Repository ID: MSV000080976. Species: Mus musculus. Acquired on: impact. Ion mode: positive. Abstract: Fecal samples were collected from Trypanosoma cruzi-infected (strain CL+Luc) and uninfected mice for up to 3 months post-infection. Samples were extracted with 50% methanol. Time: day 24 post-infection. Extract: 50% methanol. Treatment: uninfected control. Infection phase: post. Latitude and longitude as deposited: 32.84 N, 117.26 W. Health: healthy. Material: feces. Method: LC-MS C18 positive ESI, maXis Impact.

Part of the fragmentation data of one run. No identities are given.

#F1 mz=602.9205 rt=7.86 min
|mz|RelativeIntensity|
|---|---|
|117.0964|100|
|175.1380|46|
|433.2475|40|
|99.0877|35|
|491.2869|33|
|375.1979|28|
|389.2535|26|
|108.0911|25|
|549.3240|24|
|165.0972|24|
|233.1791|24|
|576.3898|23|
|313.2073|23|
|103.0453|23|
|576.8880|23|
|371.2480|21|
|115.0845|21|
|81.0393|19|
|157.1092|19|
|331.2095|17|
|317.1595|15|
|447.2940|15|

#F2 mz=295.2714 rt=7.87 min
|mz|RelativeIntensity|
|---|---|
|95.0918|100|
|109.1070|71|
|133.1067|68|
|81.0762|64|
|147.1223|51|
|119.0911|48|
|107.0915|43|
|83.0929|40|
|123.1227|38|
|161.1386|37|
|245.2305|37|
|97.1071|36|
|91.0602|36|
|121.1070|36|
|93.0763|35|
|105.0755|34|
|149.1378|31|
|135.1229|27|
|175.1534|26|
|67.0613|24|
|163.1542|23|
|69.0762|22|

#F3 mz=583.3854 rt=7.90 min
|mz|RelativeIntensity|
|---|---|
|583.3770|100|
|117.0963|6|
|175.1383|6|
|447.2558|5|
|554.3724|4|
|554.8755|3|
|563.3502|3|
|87.0512|3|
|145.0918|2|
|447.2906|2|
|389.2515|2|
|371.2423|2|
|233.1786|2|
|555.3744|2|
|115.0812|2|
|131.0770|2|
|117.0602|2|
|331.2118|1|
|99.0855|1|
|331.1803|1|
|505.2904|1|
|186.1223|1|

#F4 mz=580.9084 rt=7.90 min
|mz|RelativeIntensity|
|---|---|
|117.0964|100|
|554.3730|84|
|175.1372|69|
|117.0614|63|
|389.2201|49|
|233.1773|37|
|563.3414|36|
|554.8804|35|
|331.2144|35|
|447.2598|35|
|505.2993|27|
|87.0503|25|
|131.0735|25|
|313.1685|23|
|389.2570|23|
|99.0885|21|
|331.1761|20|
|313.2058|19|
|81.0361|18|
|157.1261|18|
|561.3646|16|
|339.2984|15|

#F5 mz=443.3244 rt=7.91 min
|mz|RelativeIntensity|
|---|---|
|151.0807|100|
|191.1123|31|
|205.1275|18|
|152.0840|15|
|149.1002|10|
|165.0969|6|
|177.0954|5|
|192.1141|5|
|95.0910|5|
|237.1914|5|
|109.1084|5|
|123.0870|4|
|206.1298|4|
|203.1120|4|
|135.1216|4|
|123.1238|4|
|145.1068|3|
|149.1387|3|
|161.1398|3|
|189.0953|3|
|107.0921|2|
|105.0750|2|

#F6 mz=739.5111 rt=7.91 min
|mz|RelativeIntensity|
|---|---|
|263.1440|100|
|459.3616|96|
|86.1028|71|
|120.0866|62|
|116.0766|50|
|460.3638|37|
|737.4876|32|
|233.1703|25|
|346.2783|22|
|737.9911|20|
|264.1468|20|
|364.2873|17|
|261.1626|16|
|477.3689|15|
|175.1382|10|
|624.4404|8|
|117.0961|8|
|347.2819|8|
|121.0894|6|
|625.4431|6|
|336.2932|5|
|87.1065|5|

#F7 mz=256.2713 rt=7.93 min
|mz|RelativeIntensity|
|---|---|
|256.2675|100|
|102.0979|11|
|88.0818|11|
|116.1120|4|
|158.1609|2|
|144.1435|2|
|172.1740|2|
|130.1290|2|
|186.1918|2|
|74.0654|1|
|71.0565|1|
|200.2062|1|

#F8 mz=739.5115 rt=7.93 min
|mz|RelativeIntensity|
|---|---|
|459.3612|100|
|263.1436|92|
|86.1030|75|
|737.4882|68|
|737.9890|57|
|120.0867|57|
|116.0764|40|
|460.3633|33|
|233.1722|25|
|346.2784|21|
|364.2892|19|
|261.1654|18|
|477.3724|16|
|264.1457|15|
|175.1365|14|
|117.0961|13|
|115.0805|6|
|234.1762|6|
|624.4388|6|
|461.3679|5|
|108.0911|5|
|121.0884|5|

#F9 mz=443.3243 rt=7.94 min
|mz|RelativeIntensity|
|---|---|
|151.0808|100|
|191.1119|36|
|205.1273|27|
|165.0962|14|
|177.0947|11|
|149.1007|10|
|206.1276|8|
|123.1242|8|
|109.1086|7|
|152.0835|5|
|161.1374|5|
|190.0896|5|
|135.1225|5|
|107.0902|5|
|133.1067|4|
|147.1222|4|
|135.0832|4|
|123.0872|4|
|111.0506|3|
|219.1446|3|
|189.0969|3|
|203.1819|3|

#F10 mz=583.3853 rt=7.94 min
|mz|RelativeIntensity|
|---|---|
|583.3785|100|
|554.3751|6|
|554.8778|4|
|117.0973|4|
|389.2190|3|
|447.2598|3|
|505.2957|3|
|175.1376|3|
|145.0933|2|
|313.1982|2|
|563.3429|2|
|555.3746|2|
|580.3470|2|
|429.2960|2|
|564.3564|2|
|81.0390|2|
|339.2957|2|
|255.1580|1|
|131.0761|1|
|448.2606|1|
|371.2423|1|
|505.3434|1|

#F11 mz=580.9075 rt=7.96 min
|mz|RelativeIntensity|
|---|---|
|175.1365|100|
|117.0979|91|
|447.2617|91|
|339.2894|89|
|131.0767|85|
|554.3762|79|
|563.3425|67|
|145.0909|63|
|505.3060|60|
|554.8799|57|
|389.2599|49|
|313.1980|48|
|108.0918|45|
|331.1734|41|
|233.1759|38|
|117.0595|36|
|389.2209|34|
|545.3341|34|
|577.8732|33|

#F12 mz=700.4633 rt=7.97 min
|mz|RelativeIntensity|
|---|---|
|117.0972|100|
|175.1372|82|
|184.0773|64|
|507.2786|35|
|313.2037|35|
|391.1961|31|
|233.1786|31|
|389.2580|30|
|447.2959|30|
|99.0877|29|
|108.0906|29|
|623.3599|28|
|157.1111|26|
|681.4020|23|
|133.0915|20|
|158.0793|19|
|255.1592|18|
|186.1297|18|
|333.1540|18|
|103.0458|17|
|87.0495|16|
|291.2249|16|

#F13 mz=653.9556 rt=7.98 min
|mz|RelativeIntensity|
|---|---|
|117.0964|100|
|175.1386|65|
|103.0453|36|
|157.1100|32|
|651.3909|28|
|233.1811|26|
|389.2543|25|
|157.1283|25|
|99.0864|24|
|131.0764|22|
|361.1881|21|
|115.0822|20|
|87.0488|20|
|652.3973|18|
|477.2682|17|
|108.0921|17|
|137.1138|17|
|147.0721|17|
|205.1107|16|
|101.1013|16|
|593.3524|16|
|176.1390|15|

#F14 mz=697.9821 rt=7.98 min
|mz|RelativeIntensity|
|---|---|
|117.0970|100|
|694.4665|99|
|175.1382|84|
|103.0450|41|
|233.1792|40|
|681.4053|40|
|623.3557|37|
|157.1088|37|
|186.1282|34|
|133.0907|32|
|565.3181|31|
|108.0919|29|
|115.0804|28|
|391.1962|28|
|99.0862|27|
|507.2762|26|
|87.0497|26|
|694.9666|25|
|158.0805|24|
|449.2379|22|
|371.2426|21|
|671.4436|20|

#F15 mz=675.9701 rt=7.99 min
|mz|RelativeIntensity|
|---|---|
|117.0959|100|
|175.1378|65|
|87.0503|32|
|233.1785|31|
|579.3378|27|
|108.0921|26|
|157.1277|24|
|347.1712|24|
|405.2155|22|
|463.2594|22|
|637.3812|21|
|186.1317|19|
|521.2944|19|
|103.0455|18|
|99.0867|16|
|157.1076|16|
|672.4536|15|
|163.1015|15|
|115.0817|15|
|133.0928|15|
|147.0698|14|
|176.1409|14|

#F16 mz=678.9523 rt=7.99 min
|mz|RelativeIntensity|
|---|---|
|117.0969|100|
|175.1372|70|
|579.3323|42|
|157.1097|39|
|637.3813|39|
|233.1784|37|
|463.2552|36|
|521.2975|35|
|186.1281|34|
|405.2148|33|
|87.0505|33|
|677.4136|31|
|103.0452|27|
|389.2522|27|
|649.4376|27|
|649.9326|26|
|347.1680|24|
|291.2188|23|
|313.1989|22|
|505.3312|21|
|331.2085|20|
|133.0922|19|

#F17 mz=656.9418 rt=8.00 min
|mz|RelativeIntensity|
|---|---|
|117.0958|100|
|175.1377|100|
|99.0859|47|
|477.2696|44|
|419.2277|40|
|157.1105|38|
|627.4262|35|
|103.0463|34|
|87.0510|34|
|108.0902|34|
|157.1284|33|
|593.3537|33|
|651.3997|32|
|233.1799|29|
|255.1590|27|
|361.1868|27|
|186.1281|27|
|331.2107|26|
|313.2053|26|
|535.3093|25|
|371.2381|23|
|303.1444|22|

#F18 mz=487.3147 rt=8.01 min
|mz|RelativeIntensity|
|---|---|
|197.0860|100|
|237.1179|15|
|198.0892|11|
|231.1050|9|
|123.1230|9|
|181.0914|7|
|135.1215|7|
|195.1092|6|
|154.0678|5|
|251.1321|5|
|235.0994|5|
|147.1230|5|
|107.0921|5|
|199.0816|5|
|245.1203|5|
|233.1232|5|
|81.0757|4|
|109.1087|4|
|121.1074|4|
|469.2984|4|
|133.1078|4|
|219.1070|4|

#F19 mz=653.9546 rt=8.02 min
|mz|RelativeIntensity|
|---|---|
|117.0962|100|
|175.1376|91|
|233.1797|70|
|115.0810|63|
|593.3560|54|
|651.4016|51|
|108.0922|47|
|157.1265|41|
|535.3072|37|
|627.4226|34|
|103.0459|33|
|477.2670|31|
|157.1136|30|
|361.1837|30|
|99.0866|28|
|652.4094|26|
|627.9313|26|
|205.1124|25|
|419.2276|23|
|389.2527|23|
|447.2974|23|
|291.2255|22|

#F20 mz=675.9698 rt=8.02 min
|mz|RelativeIntensity|
|---|---|
|117.0965|100|
|175.1368|63|
|672.4502|51|
|157.1113|35|
|99.0866|33|
|233.1763|30|
|87.0507|28|
|103.0432|28|
|673.4438|23|
|672.9539|23|
|108.0925|22|
|637.3806|21|
|133.0902|20|
|347.1716|20|
|389.2486|19|
|649.4401|19|
|186.1309|18|
|649.9355|17|
|521.2979|17|
|89.0656|16|
|371.2406|15|
|131.0755|14|

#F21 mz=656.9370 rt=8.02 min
|mz|RelativeIntensity|
|---|---|
|117.0966|100|
|175.1383|79|
|477.2709|73|
|651.3940|68|
|419.2271|67|
|103.0454|65|
|361.1852|63|
|535.3113|62|
|233.1794|53|
|99.0866|50|
|157.1284|50|
|593.3464|49|
|389.2535|45|
|186.1276|43|
|313.2029|42|
|108.0924|33|
|157.1067|31|
|627.4249|30|
|447.2967|30|
|627.9207|30|
|371.2415|29|
|655.4182|28|

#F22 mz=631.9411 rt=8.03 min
|mz|RelativeIntensity|
|---|---|
|117.0965|100|
|175.1374|89|
|233.1780|54|
|491.2885|38|
|103.0459|36|
|433.2414|36|
|389.2542|33|
|115.0818|31|
|375.2013|30|
|157.1283|29|
|607.3652|28|
|186.1298|27|
|549.3248|26|
|99.0865|25|
|605.4059|24|
|87.0493|24|
|137.1136|22|
|161.0849|21|
|313.2039|20|
|157.1111|19|
|331.2153|19|
|255.1636|19|

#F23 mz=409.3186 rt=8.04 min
|mz|RelativeIntensity|
|---|---|
|151.0812|100|
|191.1116|28|
|205.1280|12|
|147.1228|8|
|152.0819|8|
|409.3152|7|
|133.1085|7|
|135.1219|7|
|149.1375|6|
|203.1852|5|
|109.1078|5|
|189.0964|5|
|107.0908|4|
|119.0923|4|
|113.0037|4|
|93.0771|3|
|189.1279|3|
|121.1111|3|
|161.1378|3|
|95.0914|3|
|177.1690|3|
|105.0757|3|

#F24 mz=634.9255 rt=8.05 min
|mz|RelativeIntensity|
|---|---|
|117.0964|100|
|175.1384|90|
|157.1096|52|
|103.0445|50|
|549.3329|50|
|607.3665|49|
|433.2444|43|
|375.2020|42|
|389.2555|41|
|233.1791|37|
|491.2835|36|
|605.4113|33|
|317.1614|28|
|550.3356|28|
|108.0937|27|
|87.0511|27|
|331.2116|26|
|313.2009|25|
|447.2911|24|
|115.0786|20|
|605.9055|20|
|215.1493|19|

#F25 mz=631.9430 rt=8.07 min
|mz|RelativeIntensity|
|---|---|
|117.0966|100|
|175.1387|59|
|628.4311|58|
|607.3661|42|
|157.1267|39|
|491.2890|35|
|103.0460|34|
|233.1799|34|
|433.2422|28|
|313.2027|28|
|131.0734|25|
|447.2921|24|
|108.0910|24|
|389.2474|23|
|99.0861|22|
|605.4147|22|
|161.0890|21|
|549.3261|20|
|505.3339|20|
|186.1313|19|
|375.2001|19|
|629.4315|18|

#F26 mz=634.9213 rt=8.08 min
|mz|RelativeIntensity|
|---|---|
|634.9133|100|
|117.0965|7|
|607.3649|6|
|491.2933|6|
|175.1381|6|
|157.1092|5|
|549.3259|5|
|605.4129|5|
|389.2551|4|
|103.0461|3|
|375.2050|3|
|433.2417|3|
|371.2458|3|
|233.1798|3|
|186.1286|2|
|317.1549|2|
|376.2013|2|
|447.2963|2|
|161.0877|2|
|131.0725|2|
|313.2054|2|
|331.2138|2|

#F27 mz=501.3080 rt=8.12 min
|mz|RelativeIntensity|
|---|---|
|499.3758|100|
|499.3434|67|
|499.2865|14|
|498.3598|10|

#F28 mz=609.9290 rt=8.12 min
|mz|RelativeIntensity|
|---|---|
|117.0968|100|
|583.3941|62|
|175.1382|49|
|389.2188|34|
|233.1765|32|
|505.3011|31|
|447.2592|30|
|117.0585|28|
|115.0811|27|
|563.3405|24|
|99.0841|23|
|583.8934|21|
|157.1276|18|
|606.4099|17|
|606.9238|16|
|313.2025|16|
|331.2165|13|
|186.1294|12|
|279.2364|12|
|81.0390|11|
|506.3104|11|
|157.1068|10|

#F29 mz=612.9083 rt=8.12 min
|mz|RelativeIntensity|
|---|---|
|583.3963|100|
|117.0968|97|
|389.2189|77|
|563.3405|76|
|389.2499|67|
|175.1380|66|
|505.3031|64|
|447.2584|59|
|583.8973|56|
|331.1776|51|
|313.2029|38|
|279.2333|37|
|371.2440|37|
|610.3404|35|
|157.1108|33|
|331.2127|31|
|157.1297|29|
|117.0596|28|
|255.1606|26|
|186.1228|26|
|184.0775|25|
|484.3593|25|

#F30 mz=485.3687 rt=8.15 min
|mz|RelativeIntensity|
|---|---|
|485.3617|100|
|321.2792|35|
|483.3806|9|
|483.3545|6|
|322.2821|6|
|482.3721|3|
|187.0751|2|
|204.0789|1|
|186.0698|1|
|482.2619|1|
|323.2853|1|
|482.3130|1|

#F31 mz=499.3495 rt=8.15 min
|mz|RelativeIntensity|
|---|---|
|497.3610|100|
|481.3286|49|
|482.3374|29|
|483.3440|23|
|497.2467|14|
|87.0517|12|

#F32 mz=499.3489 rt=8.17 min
|mz|RelativeIntensity|
|---|---|
|499.3417|100|
|497.3601|6|
|481.3327|2|
|497.2295|1|

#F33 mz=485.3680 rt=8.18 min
|mz|RelativeIntensity|
|---|---|
|483.3829|100|
|485.3640|19|
|321.2809|9|
|482.3689|7|
|482.2608|5|
|399.3257|3|
|483.2657|3|
|331.2663|2|

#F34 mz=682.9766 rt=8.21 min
|mz|RelativeIntensity|
|---|---|
|175.1383|100|
|117.0960|93|
|233.1806|65|
|103.0451|51|
|157.1279|40|
|419.2282|38|
|389.2551|35|
|593.3488|34|
|108.0917|32|
|651.3884|29|
|313.2000|24|
|186.1311|23|
|477.2648|22|
|361.1873|22|
|115.0817|21|
|157.1085|20|
|147.0695|20|
|535.3086|18|
|505.3366|17|
|99.0863|17|
|118.0986|17|
|679.5056|16|

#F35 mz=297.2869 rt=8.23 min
|mz|RelativeIntensity|
|---|---|
|135.1226|100|
|121.1073|94|
|95.0913|76|
|93.0760|76|
|107.0916|73|
|149.1378|68|
|83.0928|63|
|97.1070|44|
|97.0712|43|
|247.2461|41|
|109.1074|40|
|79.0610|38|
|81.0766|38|
|163.1533|36|
|69.0767|36|
|111.0868|29|
|111.1225|27|
|125.1016|23|
|139.1172|20|
|265.2569|19|
|177.1680|19|
|123.1226|16|

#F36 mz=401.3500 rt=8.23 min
|mz|RelativeIntensity|
|---|---|
|109.0705|100|
|97.0710|63|
|401.3450|48|
|383.3342|35|
|299.2405|23|
|123.0866|20|
|177.1322|13|
|149.1372|11|
|384.3398|11|
|135.1227|11|
|121.1066|10|
|109.1072|10|
|365.3233|10|
|147.1228|9|
|271.2099|9|
|173.1382|9|
|161.1383|8|
|253.1993|8|
|163.1171|8|
|159.1224|8|
|95.0912|7|
|145.1064|7|

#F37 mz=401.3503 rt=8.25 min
|mz|RelativeIntensity|
|---|---|
|109.0706|100|
|97.0710|68|
|401.3445|31|
|383.3343|25|
|123.0860|17|
|299.2409|13|
|135.1222|10|
|177.1325|10|
|149.1377|9|
|95.0913|9|
|121.1068|9|
|147.1222|9|
|110.0738|8|
|107.0916|8|
|159.1225|8|
|161.1373|8|
|109.1064|8|
|133.1063|7|
|81.0765|7|
|384.3377|6|
|365.3240|6|
|175.1538|6|

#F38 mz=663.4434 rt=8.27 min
|mz|RelativeIntensity|
|---|---|
|117.0974|100|
|175.1366|59|
|103.0440|58|
|433.2426|52|
|491.2871|48|
|634.4322|39|
|389.2537|39|
|157.1100|38|
|607.3751|37|
|331.2078|35|
|375.2014|29|
|447.3008|25|
|549.3263|25|
|563.3828|25|
|233.1774|25|
|634.9320|23|
|661.4681|23|
|133.0911|22|
|660.4427|21|
|99.0859|20|
|115.0815|20|
|299.1534|17|

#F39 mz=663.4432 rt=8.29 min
|mz|RelativeIntensity|
|---|---|
|117.0974|100|
|175.1391|93|
|157.1249|73|
|660.4364|69|
|87.0517|67|
|131.0748|67|
|103.0443|66|
|491.2869|65|
|549.3228|60|
|607.3658|60|
|133.0936|53|
|115.0797|49|
|313.1966|46|
|505.3365|44|
|660.0859|37|
|161.0901|36|
|660.7648|36|
|661.0861|35|
|244.1682|33|
|608.3668|31|
|233.1789|31|
|389.2551|30|

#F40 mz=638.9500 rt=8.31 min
|mz|RelativeIntensity|
|---|---|
|117.0970|100|
|175.1379|59|
|447.2588|54|
|612.4205|44|
|563.3387|38|
|233.1781|38|
|621.3788|38|
|505.3037|38|
|157.1254|37|
|389.2559|35|
|612.9158|31|
|447.2918|30|
|389.2160|29|
|117.0610|24|
|331.1771|22|
|81.0368|21|
|255.1625|16|
|538.5188|15|
|448.2619|15|
|635.4158|14|
|636.3969|13|
|115.0796|13|

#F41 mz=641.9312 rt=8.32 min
|mz|RelativeIntensity|
|---|---|
|117.0968|100|
|447.2599|64|
|612.4200|58|
|505.3029|54|
|175.1374|50|
|389.2225|49|
|621.3787|39|
|563.3409|39|
|157.1100|36|
|313.2034|36|
|117.0603|33|
|115.0808|29|
|612.9119|28|
|331.2135|26|
|255.1630|23|
|389.2523|23|
|233.1782|22|
|622.3912|22|
|603.4088|21|
|371.2464|21|
|331.1782|19|
|97.0717|18|

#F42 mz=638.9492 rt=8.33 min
|mz|RelativeIntensity|
|---|---|
|117.0975|100|
|175.1394|81|
|389.2535|61|
|612.4137|52|
|99.0867|51|
|233.1803|49|
|447.2579|48|
|505.3016|44|
|157.1291|43|
|117.0622|43|
|115.0801|42|
|563.3395|42|
|389.2168|39|
|621.3835|37|
|447.2936|34|
|581.2419|32|
|612.9203|31|
|157.1112|28|
|313.2062|27|
|635.4191|25|
|81.0371|22|
|613.4189|22|

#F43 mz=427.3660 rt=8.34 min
|mz|RelativeIntensity|
|---|---|
|165.0960|100|
|205.1255|18|
|166.1004|12|
|149.1014|9|
|191.1095|8|
|163.1169|7|
|177.0955|7|
|203.1122|7|
|137.1028|5|
|233.1578|4|
|177.1305|4|
|219.1404|4|
|109.1064|4|
|135.1214|4|
|175.1160|3|
|107.0911|3|
|150.1057|3|
|159.1228|3|
|215.1482|3|
|231.1439|3|
|187.1171|3|
|217.1286|2|

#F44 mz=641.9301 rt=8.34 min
|mz|RelativeIntensity|
|---|---|
|641.9205|100|
|117.0965|11|
|389.2173|6|
|117.0597|6|
|621.3858|5|
|505.3011|5|
|175.1379|5|
|447.2609|5|
|389.2545|4|
|612.9165|4|
|612.4156|4|
|331.2076|4|
|563.3433|4|
|175.1013|3|
|233.1786|3|
|331.1760|3|
|157.1265|2|
|115.0835|2|
|313.2026|2|
|545.3699|2|
|582.2531|2|
|313.1698|2|

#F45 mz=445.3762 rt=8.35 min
|mz|RelativeIntensity|
|---|---|
|165.0960|100|
|205.1257|22|
|191.1117|17|
|149.1026|12|
|203.1120|11|
|231.1445|10|
|163.1164|10|
|427.3606|9|
|177.0958|9|
|166.0982|7|
|217.1259|7|
|219.1413|6|
|189.0968|6|
|95.0915|5|
|428.3669|5|
|443.3334|5|
|164.1165|5|
|149.1389|5|
|135.1218|5|
|151.0794|5|
|173.1346|5|
|275.1994|4|

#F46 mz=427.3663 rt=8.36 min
|mz|RelativeIntensity|
|---|---|
|165.0962|100|
|205.1282|15|
|149.1023|14|
|166.0999|13|
|177.0960|13|
|191.1124|10|
|163.1164|7|
|137.1016|6|
|219.1413|6|
|135.0870|5|
|203.1141|5|
|427.3605|5|
|119.0918|4|
|231.1405|4|
|217.1280|4|
|175.1154|3|
|189.0962|3|
|95.0919|3|
|151.0826|3|
|83.0918|3|
|97.1070|3|
|206.1279|3|

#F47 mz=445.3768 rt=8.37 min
|mz|RelativeIntensity|
|---|---|
|165.0958|100|
|177.0954|20|
|205.1286|20|
|427.3589|18|
|149.0998|15|
|203.1083|14|
|191.1125|13|
|163.1175|12|
|166.0991|11|
|165.0684|10|
|137.1024|9|
|107.0915|8|
|177.1329|8|
|97.1056|8|
|219.1434|7|
|95.0929|7|
|206.1294|7|
|189.1320|6|
|175.1194|6|
|233.1601|6|
|443.3177|6|
|217.1308|5|

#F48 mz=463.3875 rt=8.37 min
|mz|RelativeIntensity|
|---|---|
|165.0960|100|
|205.1275|21|
|427.3597|20|
|166.0995|13|
|191.1112|13|
|177.0953|12|
|149.1034|10|
|219.1432|9|
|163.1171|9|
|203.1126|8|
|231.1434|8|
|428.3636|7|
|289.2227|6|
|175.1154|5|
|83.0924|5|
|345.2814|5|
|233.1587|4|
|177.1328|4|
|275.2069|4|
|189.0956|4|
|203.1460|4|
|201.1313|3|

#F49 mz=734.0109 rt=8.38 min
|mz|RelativeIntensity|
|---|---|
|175.1376|100|
|117.0972|74|
|186.1298|37|
|233.1799|37|
|115.0809|31|
|157.1265|31|
|103.0450|28|
|389.2542|28|
|637.3808|24|
|306.2848|23|
|108.0916|22|
|99.0861|21|
|695.4193|18|
|505.3346|17|
|157.1094|16|
|563.3804|16|
|137.1114|16|
|447.2955|14|
|291.2226|13|
|87.0503|13|
|521.2939|12|
|463.2565|12|

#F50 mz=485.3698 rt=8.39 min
|mz|RelativeIntensity|
|---|---|
|483.3799|100|

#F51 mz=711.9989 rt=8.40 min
|mz|RelativeIntensity|
|---|---|
|117.0968|100|
|175.1374|87|
|233.1796|44|
|651.3891|35|
|157.1273|34|
|103.0446|32|
|99.0863|29|
|115.0810|27|
|593.3530|24|
|709.4362|24|
|419.2267|23|
|389.2542|23|
|477.2696|23|
|108.0922|21|
|447.2980|20|
|205.1116|20|
|710.4415|19|
|186.1310|18|
|331.2158|18|
|535.3114|17|
|147.0700|15|
|157.1091|15|

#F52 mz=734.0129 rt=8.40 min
|mz|RelativeIntensity|
|---|---|
|117.0968|100|
|175.1386|72|
|233.1791|41|
|389.2562|30|
|99.0855|29|
|157.1259|26|
|103.0460|25|
|637.3820|24|
|447.2980|22|
|730.4974|20|
|157.1103|19|
|133.0918|19|
|306.2827|19|
|115.0822|17|
|166.1331|17|
|186.1282|16|
|521.2974|15|
|405.2114|15|
|505.3312|14|
|695.4152|13|
|87.0502|13|
|313.2023|12|

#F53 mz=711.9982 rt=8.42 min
|mz|RelativeIntensity|
|---|---|
|117.0963|100|
|175.1380|66|
|233.1785|38|
|157.1281|35|
|651.3918|33|
|103.0441|28|
|186.1282|27|
|419.2317|25|
|709.4423|23|
|99.0856|22|
|477.2724|22|
|361.1837|22|
|389.2552|21|
|593.3505|21|
|87.0492|21|
|157.1089|19|
|147.0713|17|
|447.2939|17|
|535.3102|17|
|115.0805|17|
|81.0380|15|
|108.0922|14|

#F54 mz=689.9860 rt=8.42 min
|mz|RelativeIntensity|
|---|---|
|117.0976|100|
|175.1377|80|
|233.1780|55|
|157.1261|50|
|389.2541|35|
|491.2859|34|
|115.0816|34|
|433.2432|33|
|103.0454|30|
|549.3257|27|
|665.4047|25|
|607.3671|24|
|447.2976|24|
|313.2024|23|
|186.1300|22|
|375.1992|22|
|87.0499|20|
|99.0862|19|
|179.1037|18|
|108.0926|18|
|219.1252|17|
|137.1117|16|

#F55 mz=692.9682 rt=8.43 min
|mz|RelativeIntensity|
|---|---|
|117.0966|100|
|607.3690|65|
|175.1382|60|
|433.2437|50|
|233.1808|42|
|549.3276|42|
|389.2554|40|
|186.1296|40|
|157.1089|40|
|491.2801|35|
|375.2054|34|
|447.3007|32|
|665.4075|32|
|99.0856|31|
|313.2042|26|
|505.3341|26|
|331.2115|23|
|157.1275|23|
|103.0446|22|
|108.0941|22|
|663.4440|21|
|87.0512|17|

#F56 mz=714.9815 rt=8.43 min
|mz|RelativeIntensity|
|---|---|
|117.0961|100|
|175.1389|94|
|103.0440|47|
|389.2536|43|
|651.3960|38|
|419.2300|35|
|99.0862|33|
|477.2708|33|
|709.4380|30|
|157.1096|30|
|447.2894|27|
|115.0811|27|
|535.3088|27|
|233.1792|27|
|593.3527|26|
|313.2046|24|
|361.1848|23|
|131.0769|23|
|331.2148|22|
|186.1298|20|
|215.1503|19|
|133.0926|17|

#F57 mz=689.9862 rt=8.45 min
|mz|RelativeIntensity|
|---|---|
|117.0967|100|
|175.1369|80|
|233.1794|42|
|103.0445|41|
|491.2897|37|
|433.2433|36|
|108.0920|30|
|375.2059|29|
|87.0496|27|
|665.4140|25|
|157.1269|25|
|447.2953|25|
|607.3688|25|
|389.2504|23|
|186.1277|22|
|505.3360|20|
|666.4149|20|
|157.1124|19|
|549.3272|19|
|115.0811|19|
|133.0896|16|
|331.2114|15|

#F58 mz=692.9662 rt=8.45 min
|mz|RelativeIntensity|
|---|---|
|117.0977|100|
|175.1402|71|
|157.1110|59|
|607.3723|59|
|433.2396|59|
|447.2945|55|
|389.2531|50|
|103.0459|49|
|233.1790|46|
|665.4125|43|
|491.2918|37|
|505.3334|37|
|375.2029|35|
|549.3257|32|
|313.2028|31|
|161.0863|31|
|186.1293|29|
|331.2125|27|
|99.0863|26|
|115.0806|25|
|663.4485|23|
|87.0502|22|

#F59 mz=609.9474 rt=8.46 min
|mz|RelativeIntensity|
|---|---|
|369.3549|100|
|370.3590|31|
|257.2313|12|
|189.1686|12|
|285.2622|12|
|243.2161|11|
|205.1992|11|
|149.1379|10|
|203.1835|10|
|135.1217|9|
|179.1844|8|
|121.1068|8|
|217.1993|8|
|163.1540|7|
|191.1848|7|
|117.0961|7|
|177.1682|7|
|273.2628|6|
|123.1229|6|
|259.2476|6|
|219.2143|6|
|215.1840|6|

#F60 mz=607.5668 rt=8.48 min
|mz|RelativeIntensity|
|---|---|
|369.3551|100|
|370.3591|31|
|189.1693|14|
|257.2310|13|
|285.2623|13|
|203.1842|13|
|149.1376|12|
|205.2002|11|
|135.1223|11|
|163.1537|10|
|179.1843|10|
|109.1072|9|
|243.2149|9|
|123.1224|8|
|217.1996|8|
|95.0909|8|
|215.1838|8|
|259.2457|7|
|175.1534|7|
|137.1380|6|
|121.1069|6|
|177.1686|6|
